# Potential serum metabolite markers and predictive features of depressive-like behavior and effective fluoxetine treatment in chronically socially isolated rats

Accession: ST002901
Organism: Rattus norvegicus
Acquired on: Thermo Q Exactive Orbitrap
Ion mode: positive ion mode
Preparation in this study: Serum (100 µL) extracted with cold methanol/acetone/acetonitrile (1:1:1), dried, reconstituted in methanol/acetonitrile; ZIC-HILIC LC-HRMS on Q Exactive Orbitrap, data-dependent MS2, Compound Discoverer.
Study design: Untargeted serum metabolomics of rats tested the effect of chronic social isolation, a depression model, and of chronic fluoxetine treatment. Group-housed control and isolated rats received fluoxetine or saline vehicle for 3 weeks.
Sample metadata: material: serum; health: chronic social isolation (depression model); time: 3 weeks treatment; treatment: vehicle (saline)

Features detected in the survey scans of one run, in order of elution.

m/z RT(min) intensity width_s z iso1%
156.0718 13.11 2.9e4 103 - -
155.0812 13.11 2.7e4 63 - -
180.1017 13.11 2.7e4 60 - -
182.0810 13.11 2.6e4 73 - -
240.1333 13.11 2.6e4 16 - -
191.0399 13.11 2.1e4 43 - -
170.0808 13.11 1.8e4 43 - -
74.0963 13.17 1.5e6 33 - -
221.1102 13.17 9.4e5 323 - -
61.0398 13.17 8.8e5 178 - -
114.0660 13.17 8.4e5 113 - -
88.0755 13.17 7.9e5 46 - -
84.0806 13.17 6.1e5 63 - -
84.0573 13.17 5.5e5 49 - -
141.1132 13.17 4.9e5 43 - -
130.1588 13.17 4.8e5 20 - -
166.0860 13.17 3.5e5 113 1 12
120.0806 13.17 2.9e5 208 1 11
139.1188 13.17 1.8e5 280 - -
150.0580 13.17 1.8e5 214 - -
133.0605 13.17 1.5e5 13 - -
226.9509 13.17 1.1e5 60 - -
144.0652 13.17 1.0e5 573 - -
138.0547 13.17 8.0e4 83 - -
254.0935 13.17 8.0e4 215 - -
138.1022 13.17 7.1e4 13 - -
191.0658 13.17 6.0e4 13 - -
223.1061 13.17 5.8e4 86 - -
220.0814 13.17 4.9e4 16 - -
241.0288 13.17 3.7e4 53 - -
356.3513 13.17 3.5e4 103 - -
131.0894 13.17 3.3e4 103 - -
224.0648 13.17 3.1e4 96 - -
216.9224 13.17 3.1e4 40 - -
214.2526 13.17 2.8e4 56 - -
178.0859 13.17 2.7e4 83 - -
83.0762 13.17 2.6e4 30 - -
71.0127 13.17 2.4e4 53 - -
77.0700 13.17 2.2e4 90 - -
138.0659 13.17 2.1e4 50 - -
